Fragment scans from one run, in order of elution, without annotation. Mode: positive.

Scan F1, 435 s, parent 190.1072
strong (>30%): 190.1036 130.0853 146.0980 167.9751 87.0428 125.1020 110.1060 166.9538 88.0474
medium (5-30%): 162.0507 111.9788

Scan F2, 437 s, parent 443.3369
strong (>30%): 443.3342
medium (5-30%): 427.3511 95.0864 425.3076 199.1474 441.3300 151.0972 177.1590 210.1467 347.3160 274.1041 407.3161 426.3405 253.2007 121.1073 399.3235 209.1265 254.1030 272.1722 117.0716 212.1212 155.1091 231.1393 255.1086 364.3420 216.1779 188.1247 271.1597 281.2028 307.1860 382.3540 264.2382 114.0902 271.1990 133.1030 172.0942

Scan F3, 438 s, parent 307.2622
strong (>30%): 307.2658 243.2133 81.0712
medium (5-30%): 177.1616 261.2265 165.1238 123.1387 149.1268 223.1786 215.1473 263.0826 135.1151 139.1096 187.0682 179.1571 245.0739 95.0651 95.0872 137.1330 121.1008 166.1636 291.1944 262.2288 280.9162 109.1005 151.1486 289.2806 178.1686 259.2365 263.1826 278.1442 273.1209 107.0856 225.1817 228.1028 209.1536

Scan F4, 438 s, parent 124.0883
strong (>30%): 124.0877
medium (5-30%): 96.0484 91.0249 88.0305 100.0342

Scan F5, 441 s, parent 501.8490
strong (>30%): 493.3369 177.1129 133.0872 89.0610 501.8464 144.0792 493.8283 254.1457 210.1225 232.1353 395.2317
medium (5-30%): 172.1725 109.1054 492.3654 113.1346 499.3772 494.8409 384.2346 133.1145 221.1455 352.2239 393.2583 121.1049 197.2317 420.1996 277.1572 298.6747 333.1857 166.0883 393.3003 188.1023 491.3579 329.2552 429.2868 499.3190

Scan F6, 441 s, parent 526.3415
strong (>30%): 526.3394
medium (5-30%): 221.1371 523.8663 524.3641 524.5438 515.8502 144.0749 515.3503 417.2427 523.3618 177.1129 447.2699 199.1251 139.1495 522.2936 286.2156 298.1773 149.0929 385.2440 308.7212 165.1291 167.0772 395.3926 255.1055 427.2915 417.7276 89.0594 237.0278 251.1803 330.2379 188.1025 516.8537 161.1310 351.2732 377.2332 127.1439

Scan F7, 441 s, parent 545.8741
strong (>30%): 145.1242 466.3503 172.0964 158.0945 515.3519 355.2937 513.3185 255.1563 267.1320 369.2822 526.4042 545.8803 151.1120 537.8596 359.2543 381.2355 429.2745 125.0633 543.9070 177.1088 505.3459 160.1207 471.2832 525.3238 543.3879 191.1774 274.1701 331.7236 301.1776 340.2099 543.7726 245.1736 462.3749 175.1520 244.1661 352.7651

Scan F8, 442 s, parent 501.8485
strong (>30%): 493.3328 501.8488 499.3007 469.3603 177.1148 155.0894 473.3618 493.8416 232.1287 494.3379 482.3839 141.0295 133.0886 306.1696 210.1192 89.0594 413.3367 181.1610 285.2855 381.3092 198.1780 197.2304 471.8184 165.0993 249.1490 261.1773 124.0759 168.1015 338.2656 396.7298 491.3622
medium (5-30%): 199.0914 490.8555 113.1356 158.0995 109.0659

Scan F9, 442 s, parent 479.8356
strong (>30%): 133.0873 471.3214 373.7133 89.0592 373.2153 471.8166 232.1332 308.2242 472.3248 333.1852 210.1180 427.3037 177.1111 85.1049 421.2364 439.3208
medium (5-30%): 229.1910 144.0890 419.2248 243.1575 264.1931 283.1799 189.1705 351.1972 362.7184 123.0682 471.8616 197.0825 374.2570 471.9609

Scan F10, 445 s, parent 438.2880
strong (>30%): 438.2862
medium (5-30%): 428.2943 89.0578 427.7926 125.1076 197.2303 367.2332 371.3284 91.0647 329.1862 188.1055 240.0857 227.1818 232.1406 314.1869 149.0927 203.1850 135.1184 205.1582 163.1442 311.1813 89.0762 330.2367 427.2885 421.3381 189.1676 247.1477 124.0891 177.1642 177.1138 102.0705 137.1515 201.1639 212.0529 135.0388 317.1963

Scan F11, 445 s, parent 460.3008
strong (>30%): 460.3017 458.3471 425.3426
medium (5-30%): 443.3597 457.7967 351.1983 426.3437 457.3497 414.2907 153.0806 254.1462 221.1457 247.2446 236.9938 416.3529 227.1488 123.1232 165.0927 413.3416 134.0956 178.1127 271.2283 238.1661 305.2030 188.1055 210.1031 392.1849 145.1192 241.1928 294.1837 445.3327 155.0571 182.0825 189.1321 275.2703 325.3023

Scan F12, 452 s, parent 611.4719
strong (>30%): 611.4719 133.0875 89.0607 177.1118 285.2756
medium (5-30%): 329.3008 568.4582 197.2254 609.4360 415.2528 286.2807 175.1563 221.1431 283.1898 609.3591 183.1033 413.3729 595.4421 353.2392 365.1904 85.1026 134.0910 172.1307 523.4146 395.3589 169.1133 472.3149 219.1283 411.3625 283.2673 419.2544 195.2086 313.2680 175.1120 235.1338 275.1913

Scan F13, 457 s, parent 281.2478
strong (>30%): 97.1009 111.1178 245.2249 247.2406 263.2353 167.1438 265.2550 179.1399 137.1376 163.1562 141.1308 233.9371 151.1136 109.1006 139.1503 95.0874 121.1087 154.1301 221.2347 264.2623 125.0966 129.0968 186.1094 207.1028 175.1509 189.1630 86.0976 136.1220 139.1128 239.2023 93.0694 98.0675 168.1373 169.1199 143.1026 165.1655

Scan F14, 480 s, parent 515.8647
strong (>30%): 507.3512 507.8520 89.0611 515.8676 133.0874 395.2289 177.1152 144.0767 188.1049 221.1374 505.3736 514.3586 254.1440 276.1569 344.2586 508.3521 219.1236
medium (5-30%): 210.1156 298.1647 121.1030 155.1115 90.0632 377.2102 289.1645 322.2510 127.1533 166.1022 497.3199 411.3210 496.3479 499.3569 166.0939 313.3061 135.1012

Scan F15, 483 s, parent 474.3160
strong (>30%): 474.3166
medium (5-30%): 351.2005 463.3212 463.8262 471.8351 89.0617 177.1087
weak (<5%): 322.2438 262.1352 447.2846 471.2911 85.1017 166.0916 255.1401 472.3363 188.1027 241.1649 351.6938 208.1283 250.0595 144.0745 151.1533 163.1508 128.1612 133.0870 232.1247 385.3605 121.1043 161.1302 276.1601 471.9085 275.0723 239.1532 111.1157 376.2133 112.1239

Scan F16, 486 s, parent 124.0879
strong (>30%): 124.0879
medium (5-30%): 96.0834
weak (<5%): 97.0739

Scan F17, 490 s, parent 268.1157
strong (>30%): 268.1158 172.0986 186.1135 187.1199 95.0876
medium (5-30%): 231.1240 192.0412 103.0792 85.1026 250.1508 101.0548 200.1248 224.1476 253.1626 139.1517 229.2089 241.9158 155.0472 208.0921 250.2231 227.1069 185.1291 207.1058 87.0428 150.0555 149.1316 251.2367 171.0889 209.0931 99.0207 155.1066 197.1186 186.1502 173.0996
weak (<5%): 227.8205 238.1275

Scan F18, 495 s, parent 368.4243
strong (>30%): 368.4249
weak (<5%): 145.1035 227.1848 131.0854 91.0571 149.1340 95.0864 236.2783 303.1609 111.1137 146.1138 261.2638 336.2537 165.1707 171.1253 185.1264 349.2056 97.1013 191.1826 325.2880 147.1161 153.1667 366.1901 208.1800 135.1173 189.1719 260.2494 173.1336 206.1998 218.1934 135.0134 159.1212 247.2417 201.1646 366.1455 240.9675

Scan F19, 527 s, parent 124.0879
strong (>30%): 124.0880
weak (<5%): 94.0656 107.0834 80.0468 83.0609 97.0641

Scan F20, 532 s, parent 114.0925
strong (>30%): 114.0928
medium (5-30%): 96.0836 97.0662

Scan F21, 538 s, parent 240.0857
strong (>30%): 240.0832 172.0971 158.0837 87.0456 157.0812
medium (5-30%): 155.0374 198.0716 139.1142 151.0850 173.1057 152.0248 222.1847 223.2023 172.0107 142.1602 225.1012 157.1435
weak (<5%): 194.0771

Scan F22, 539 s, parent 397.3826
strong (>30%): 109.1018 95.0873 397.3815 354.1890 254.1005 184.9859 161.1359 123.1221 275.2704 223.2142 147.1182 395.3805 148.1210 97.1034 287.2838 350.1970 175.1511 203.1738 133.0987 173.0892 167.0835 172.0999 198.9820 244.2095 176.1523 191.9008 333.1769 357.2806 159.1234 170.9902 318.3163 190.1616 119.0806 191.0673 209.1278 293.2027

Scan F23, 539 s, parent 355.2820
strong (>30%): 355.2829
medium (5-30%): 353.3525 142.1720 295.1385 133.1007 100.0760 284.2991 313.3052 266.2845 124.0880 270.0870 310.2108 353.3140 159.9671 250.1164 321.2278 260.1405 172.0916 353.1198 306.0025 314.3175 184.8885 109.0737 202.1097 313.2540 339.2168 170.1516 217.0469 296.1341 295.3204 339.0813 331.3035 315.9938

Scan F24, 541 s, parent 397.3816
strong (>30%): 397.3791 161.1328
medium (5-30%): 147.1188 164.1580 331.1805 151.1544 85.0989 176.1490 315.1710 162.1368 213.1661 379.3262 167.0797 208.1055 288.1255 355.1923 299.2691 121.1022 312.1360 247.2469 279.1729 193.1891 135.1180 287.2792 323.2512 189.1642 201.1725 127.1079 187.1471 243.9361 109.1000 315.3103 351.1128 395.3963 165.1631 301.2802

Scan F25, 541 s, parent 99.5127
strong (>30%): 91.5059 99.5148 97.0113

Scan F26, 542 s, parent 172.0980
strong (>30%): 172.0987 87.0487
medium (5-30%): 153.0609 153.0880 112.0755 148.0484

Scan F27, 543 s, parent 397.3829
strong (>30%): 397.3844 254.1009 395.3612 329.2476
medium (5-30%): 147.1177 167.0436 95.0864 149.1267 241.2299 172.1024 191.1827 182.1174 139.0954 141.1687 235.2374 244.8404 203.1753 230.9035 271.0974 163.0011 357.2784 135.1142 352.1452 130.1018 380.3108 175.1428 301.2946 379.2077 187.1225 123.1144 256.1160 313.1670 161.1298 285.7984 315.2944 327.7847

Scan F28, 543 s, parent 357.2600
strong (>30%): 357.2605 355.2831
medium (5-30%): 338.3478 172.0993 311.2129 126.1013 252.0630 285.2878 255.2768 240.0827 165.1145 176.0968 107.9678 299.0386 203.9821 242.8474 310.2072 227.1489 340.3673 355.1585 295.1700 253.0108 284.1775 273.1437
weak (<5%): 312.2238

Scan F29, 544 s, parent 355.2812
strong (>30%): 355.2821
medium (5-30%): 338.3568 240.9090 353.1870 217.0820 338.3329 311.1639 313.2891 177.1115 189.1103 205.1223 169.0978 315.0298 315.1710 310.8835 255.1085 332.3174 202.0475 213.1835 163.1433 353.3519 271.1335 308.1240 203.1794 351.1574 289.1455 353.2243 216.9209
weak (<5%): 289.8119 339.3522 353.2841 339.3010 150.0361 353.6915 235.1155 313.9087

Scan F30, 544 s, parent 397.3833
strong (>30%): 397.3793 254.0981
medium (5-30%): 147.1192 395.3423 135.1197 243.2163 201.1725 379.3084 380.3093 109.0631 287.2686 97.1014 218.2023 142.1009 174.9906 91.0610 175.1484 196.0484 255.1117 257.2340 261.2639 233.2355 139.1470 203.1823 207.2089 95.0864 234.2354 245.2108 294.0816 342.3324 167.0463 263.0117 350.3458 133.0984 285.2562 164.1529

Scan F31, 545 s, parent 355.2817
strong (>30%): 355.2801
medium (5-30%): 353.3463 285.8152 296.1374 295.3066 254.1293 321.3453 265.2538 311.2234 269.1175 80.9529 312.2273 353.2167 293.2809 338.3406 127.1460 244.1317 147.0149 151.1510 267.1708 201.0230 228.0216 250.0377 301.1808 134.0841 353.3849 172.0915 226.2509
weak (<5%): 311.1743 353.1458 306.3537 353.0300

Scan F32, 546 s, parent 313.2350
strong (>30%): 313.2337
medium (5-30%): 254.1016 255.0862 212.0501 311.1708 136.0781 149.1267 294.2076 199.1810 248.2420 99.0445 213.1109 234.1076 272.0868 256.1224 155.0992 239.1503 143.1050 176.0282 194.0936 255.1243 273.0518 266.2520 171.1201 117.9616 266.1644 289.0204 227.1609 141.1569
weak (<5%): 255.9061

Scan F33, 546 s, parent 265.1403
strong (>30%): 211.1189 211.1594 86.0626 206.1371 208.0911 235.1368 161.1157 172.1004 219.1636 166.1199 194.8699 206.0886 263.2341 184.1135 138.0517 186.1096 195.0670 82.9433 145.0618 263.0760 194.0825

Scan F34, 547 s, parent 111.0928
strong (>30%): 111.0923
medium (5-30%): 88.0062 100.0152 109.0218 78.9991 97.0113 89.0030 93.0445 108.9678
weak (<5%): 101.0828 91.0040 107.8707

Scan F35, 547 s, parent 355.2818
strong (>30%): 355.2818
medium (5-30%): 296.1339 145.1024 272.1491 314.1446 80.9475 143.9648 228.1387 353.3464 338.3420 112.1176 116.0670 218.0877 184.0406 226.9511 326.1706 199.1754 231.1845 117.9961 230.1217 137.0561 190.0573 229.0313 353.2727 222.0483 313.2855 338.1117 314.0565 317.3096 353.1756
weak (<5%): 254.2835

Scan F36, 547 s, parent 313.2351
strong (>30%): 313.2343
medium (5-30%): 255.1260 265.2538 217.0848 254.1060 267.1512 194.9920 239.0426 311.2585 172.1071 243.8429 295.1255 127.0743 172.0900 261.0228 269.1761 311.1427 165.0915 211.2113 271.1530 216.1164 311.3005 136.0873 268.1562
weak (<5%): 252.8748 158.9679 280.1435 297.3633

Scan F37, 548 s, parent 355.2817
strong (>30%): 355.2832
medium (5-30%): 272.1591 155.1810 315.1570 189.0530 215.0803 160.1005 111.1193 218.9195 254.1031 353.4113 353.2581 353.2336 257.1161 323.2263 177.1167 261.2319 338.2436 339.2205 184.8940 258.1915 310.8275 338.3462 190.0629 104.0058 285.0329 353.3527 349.3048 336.2430 296.1855 320.2595 353.1759 119.0849 269.1535 278.1045 319.1967

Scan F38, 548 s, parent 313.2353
strong (>30%): 313.2372
medium (5-30%): 256.1321 179.0932 296.6818 297.1339 250.1102 243.9424 252.8782 311.3113 155.1067 239.1443 297.1031 254.0988 175.0038 260.2047 273.9659 149.0298 149.0977 158.9706 115.0840 285.1906 311.1500 82.9469 152.0984 311.1886 272.1559 204.0788
weak (<5%): 266.9988 302.3724

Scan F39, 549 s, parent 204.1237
strong (>30%): 204.1252 101.0589 87.0476
medium (5-30%): 148.1017 102.0666 161.9799 187.1009 162.9047 96.0835 120.0784 161.1082 186.1016 149.1074 189.1131 179.9803 161.0149 179.0773 180.0123

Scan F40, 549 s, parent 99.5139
strong (>30%): 97.0117 88.0063 98.0066 83.0828 89.9980

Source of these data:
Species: Homo sapiens
Acquired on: maXis
Preparation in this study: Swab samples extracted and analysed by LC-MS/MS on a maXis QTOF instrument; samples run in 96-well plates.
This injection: material: skin of right hand
Dataset: Amazon skin and environmental samples
